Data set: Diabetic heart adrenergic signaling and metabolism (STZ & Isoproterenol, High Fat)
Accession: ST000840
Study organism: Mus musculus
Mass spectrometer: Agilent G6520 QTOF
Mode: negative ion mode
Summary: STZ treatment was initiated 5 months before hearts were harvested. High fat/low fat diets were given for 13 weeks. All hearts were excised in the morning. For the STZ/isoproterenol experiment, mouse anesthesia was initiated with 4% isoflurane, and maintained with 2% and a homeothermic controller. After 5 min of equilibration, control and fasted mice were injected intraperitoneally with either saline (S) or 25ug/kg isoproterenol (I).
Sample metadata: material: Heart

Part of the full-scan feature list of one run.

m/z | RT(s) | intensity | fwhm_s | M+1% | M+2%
332.270 | 408 | 8.8e2 | 18 | - | -
938.992 | 410 | 9.0e2 | 177 | - | -
227.203 | 410 | 8.7e2 | 10 | - | -
275.108 | 411 | 1.5e3 | 87 | - | -
392.290 | 412 | 1.3e3 | 7 | - | -
327.028 | 412 | 1.0e3 | 5 | - | -
263.012 | 412 | 6.9e2 | 10 | - | -
380.980 | 413 | 6.8e2 | 9 | - | -
217.105 | 416 | 8.8e2 | 11 | - | -
212.083 | 417 | 7.4e2 | 14 | - | -
199.807 | 417 | 6.9e2 | 8 | - | -
198.957 | 418 | 9.6e2 | 19 | - | -
422.230 | 418 | 8.1e2 | 103 | - | -
290.061 | 418 | 7.9e2 | 9 | - | -
327.030 | 419 | 1.1e3 | 23 | - | -
288.911 | 419 | 8.2e2 | 61 | - | -
265.029 | 420 | 6.9e2 | 24 | - | -
345.092 | 421 | 1.5e3 | 26 | - | -
196.906 | 421 | 9.2e2 | 68 | - | -
367.242 | 422 | 1.2e3 | 6 | - | -
199.805 | 422 | 7.6e2 | 32 | - | -
227.201 | 422 | 7.5e2 | 15 | - | -
272.885 | 423 | 1.5e3 | 90 | - | -
637.214 | 423 | 9.8e2 | 16 | - | -
209.070 | 423 | 8.2e2 | 15 | - | -
162.841 | 423 | 7.5e2 | 31 | - | -
991.952 | 427 | 8.8e2 | 53 | - | -
465.124 | 428 | 1.2e3 | 10 | - | -
111.000 | 428 | 7.2e2 | 46 | - | -
367.244 | 429 | 1.2e3 | 82 | - | -
984.994 | 429 | 8.1e2 | 191 | - | -
329.289 | 430 | 1.0e3 | 48 | - | -
263.005 | 431 | 9.6e2 | 7 | - | -
336.901 | 431 | 7.9e2 | 39 | - | -
157.124 | 432 | 9.1e2 | 34 | - | -
329.292 | 432 | 7.6e2 | 8 | - | -
407.160 | 432 | 7.2e2 | 66 | - | -
291.103 | 434 | 9.2e2 | 18 | - | -
171.139 | 434 | 8.3e2 | 20 | - | -
233.922 | 434 | 7.6e2 | 10 | - | -
332.272 | 435 | 8.5e2 | 37 | - | -
261.057 | 435 | 7.7e2 | 20 | - | -
210.935 | 436 | 1.1e3 | 13 | - | -
173.959 | 436 | 7.9e2 | 101 | - | -
636.213 | 437 | 9.2e2 | 31 | - | -
233.044 | 438 | 1.5e3 | 16 | - | -
330.920 | 438 | 8.0e2 | 7 | - | -
234.922 | 438 | 7.3e2 | 10 | - | -
316.881 | 438 | 6.9e2 | 34 | - | -
235.000 | 439 | 8.7e2 | 50 | - | -
192.071 | 439 | 7.5e2 | 39 | - | -
209.067 | 440 | 1.1e3 | 13 | - | -
1159.992 | 441 | 9.9e2 | 121 | - | -
210.933 | 443 | 1.4e3 | 66 | - | -
132.869 | 443 | 8.8e2 | 57 | - | -
327.035 | 444 | 9.6e2 | 12 | - | -
202.056 | 445 | 7.5e2 | 70 | - | -
212.084 | 446 | 7.2e2 | 56 | - | -
225.112 | 449 | 1.3e3 | 5 | - | -
215.092 | 449 | 7.4e2 | 15 | - | -
162.840 | 449 | 7.0e2 | 23 | - | -
265.031 | 452 | 7.0e2 | 12 | - | -
199.169 | 453 | 6.8e2 | 5 | - | -
257.928 | 454 | 6.9e2 | 17 | - | -
275.105 | 455 | 1.2e3 | 13 | - | -
161.844 | 455 | 1.1e3 | 76 | - | -
235.001 | 457 | 8.0e2 | 14 | - | -
270.171 | 457 | 7.5e2 | 11 | - | -
176.898 | 458 | 1.4e3 | 65 | - | -
227.202 | 458 | 6.8e2 | 27 | - | -
234.999 | 461 | 6.8e2 | 9 | - | -
327.030 | 462 | 8.1e2 | 17 | - | -
261.055 | 463 | 7.2e2 | 12 | - | -
318.149 | 464 | 8.3e2 | 59 | - | -
465.148 | 466 | 1.0e3 | 9 | - | -
159.845 | 468 | 1.2e3 | 6 | - | -
193.056 | 468 | 1.2e3 | 197 | - | -
209.070 | 471 | 9.7e2 | 51 | - | -
235.001 | 471 | 8.4e2 | 37 | - | -
290.062 | 471 | 7.6e2 | 33 | - | -
196.906 | 472 | 9.8e2 | 63 | - | -
291.104 | 472 | 7.5e2 | 16 | - | -
162.842 | 472 | 7.1e2 | 23 | - | -
192.069 | 473 | 8.2e2 | 11 | - | -
234.923 | 473 | 7.9e2 | 22 | - | -
230.920 | 473 | 7.0e2 | 25 | - | -
336.899 | 475 | 7.4e2 | 38 | - | -
256.239 | 476 | 7.0e2 | 9 | - | -
177.043 | 479 | 1.5e3 | 179 | - | -
235.004 | 479 | 8.4e2 | 7 | - | -
264.159 | 480 | 1.2e3 | 11 | - | -
225.150 | 480 | 9.7e2 | 7 | - | -
300.137 | 480 | 8.7e2 | 10 | - | -
135.896 | 481 | 1.2e3 | 77 | - | -
280.152 | 481 | 7.3e2 | 8 | - | -
174.956 | 482 | 1.1e3 | 16 | - | -
332.272 | 482 | 8.9e2 | 55 | - | -
1010.006 | 482 | 7.6e2 | 96 | - | -
389.310 | 483 | 1.1e3 | 43 | - | -
316.882 | 483 | 7.8e2 | 55 | - | -
